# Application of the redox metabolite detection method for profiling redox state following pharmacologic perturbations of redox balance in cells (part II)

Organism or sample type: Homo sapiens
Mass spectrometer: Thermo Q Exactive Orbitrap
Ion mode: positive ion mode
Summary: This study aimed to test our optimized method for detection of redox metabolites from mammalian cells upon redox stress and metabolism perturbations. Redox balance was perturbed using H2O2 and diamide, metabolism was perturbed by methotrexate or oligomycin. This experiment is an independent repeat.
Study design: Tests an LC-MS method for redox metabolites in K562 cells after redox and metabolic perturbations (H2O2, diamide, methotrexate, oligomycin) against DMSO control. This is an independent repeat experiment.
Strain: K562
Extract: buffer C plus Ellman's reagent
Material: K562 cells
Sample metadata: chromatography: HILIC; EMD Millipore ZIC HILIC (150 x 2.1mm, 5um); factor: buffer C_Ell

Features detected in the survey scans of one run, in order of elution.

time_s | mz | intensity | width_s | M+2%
8 | 230.916 | 9.5e4 | 29 | -
10 | 210.028 | 4.9e4 | 38 | -
11 | 74.080 | 1.4e5 | 33 | -
16 | 214.099 | 4.9e4 | 74 | -
17 | 128.953 | 9.0e5 | 8 | -
19 | 114.091 | 9.4e5 | 14 | -
22 | 128.953 | 9.5e5 | 6 | -
22 | 432.237 | 5.7e4 | 32 | -
25 | 422.383 | 5.7e4 | 51 | -
26 | 144.982 | 3.7e5 | 87 | -
26 | 146.980 | 1.6e5 | 88 | -
28 | 128.953 | 7.8e5 | 12 | -
28 | 138.102 | 4.4e5 | 89 | -
31 | 212.164 | 5.1e4 | 47 | -
32 | 107.967 | 4.9e4 | 46 | -
34 | 198.112 | 5.0e4 | 30 | -
35 | 136.112 | 4.8e4 | 50 | -
38 | 74.114 | 1.3e5 | 11 | -
38 | 124.039 | 5.0e4 | 19 | -
40 | 128.951 | 1.1e5 | 30 | -
40 | 126.959 | 1.0e5 | 28 | -
41 | 74.098 | 7.0e5 | 16 | -
41 | 167.985 | 1.4e5 | 30 | -
41 | 169.977 | 1.3e5 | 32 | -
41 | 113.964 | 7.8e4 | 39 | -
43 | 210.181 | 1.7e5 | 32 | -
43 | 74.113 | 1.6e5 | 36 | -
43 | 323.102 | 1.3e5 | 34 | -
43 | 130.966 | 1.0e5 | 30 | -
43 | 180.981 | 8.8e4 | 18 | -
43 | 172.017 | 6.8e4 | 27 | -
43 | 226.013 | 5.4e4 | 28 | -
43 | 176.048 | 5.0e4 | 28 | -
46 | 74.095 | 2.4e5 | 4 | -
47 | 284.814 | 5.3e4 | 29 | -
49 | 237.169 | 5.3e4 | 76 | -
50 | 416.373 | 5.0e4 | 62 | -
52 | 111.092 | 3.3e5 | 44 | -
52 | 162.907 | 1.4e5 | 58 | -
52 | 247.884 | 5.4e4 | 33 | -
62 | 114.091 | 7.5e5 | 18 | -
64 | 200.863 | 8.4e4 | 55 | -
66 | 74.114 | 7.1e4 | 27 | -
66 | 240.855 | 6.0e4 | 37 | -
68 | 344.315 | 5.0e4 | 11 | -
68 | 123.117 | 4.9e4 | 11 | -
73 | 290.853 | 6.6e4 | 42 | -
73 | 274.910 | 5.4e4 | 31 | -
73 | 287.221 | 5.0e4 | 30 | -
75 | 238.199 | 9.9e4 | 45 | -
75 | 411.178 | 4.8e4 | 13 | -
77 | 74.094 | 1.7e5 | 11 | -
77 | 125.084 | 5.9e4 | 24 | -
81 | 174.992 | 5.1e4 | 20 | -
86 | 74.079 | 9.2e4 | 15 | -
86 | 142.948 | 6.5e4 | 46 | -
86 | 399.346 | 5.5e4 | 26 | -
88 | 128.953 | 7.6e5 | 15 | -
88 | 234.917 | 1.2e5 | 33 | -
88 | 168.946 | 6.8e4 | 42 | -
88 | 97.991 | 5.9e4 | 28 | -
88 | 194.140 | 5.7e4 | 83 | -
90 | 102.128 | 8.3e5 | 11 | -
90 | 237.196 | 6.3e5 | 44 | -
90 | 155.118 | 5.1e4 | 24 | -
97 | 579.766 | 1.2e6 | 9 | -
97 | 725.529 | 1.2e6 | 13 | -
99 | 75.833 | 1.2e6 | 11 | -
99 | 80.132 | 1.2e6 | 11 | -
99 | 82.283 | 1.1e6 | 9 | -
99 | 73.684 | 1.1e6 | 9 | -
99 | 527.400 | 1.1e6 | 9 | -
99 | 84.359 | 1.0e6 | 9 | -
99 | 82.282 | 1.0e6 | 11 | -
99 | 652.827 | 9.7e5 | 9 | -
99 | 71.535 | 9.3e5 | 9 | -
99 | 207.174 | 9.0e5 | 13 | -
99 | 84.433 | 8.7e5 | 9 | -
99 | 71.534 | 8.0e5 | 9 | -
99 | 73.683 | 7.9e5 | 9 | -
99 | 78.021 | 6.8e5 | 9 | -
99 | 78.020 | 6.1e5 | 9 | -
99 | 722.508 | 5.9e5 | 19 | -
101 | 771.501 | 1.2e6 | 8 | -
101 | 805.545 | 1.2e6 | 11 | -
101 | 755.506 | 1.2e6 | 11 | -
101 | 610.183 | 1.2e6 | 9 | -
101 | 773.480 | 1.1e6 | 11 | -
101 | 785.482 | 1.0e6 | 13 | -
101 | 91.392 | 9.0e5 | 11 | -
101 | 91.391 | 8.7e5 | 11 | -
101 | 730.216 | 8.4e5 | 9 | -
101 | 87.947 | 8.3e5 | 11 | -
101 | 87.946 | 7.3e5 | 11 | -
101 | 88.057 | 5.2e5 | 8 | -
103 | 742.572 | 1.2e6 | 17 | -
103 | 472.339 | 1.2e6 | 11 | -
103 | 778.542 | 1.1e6 | 8 | -
103 | 93.063 | 1.1e6 | 13 | -
103 | 84.283 | 1.1e6 | 15 | -
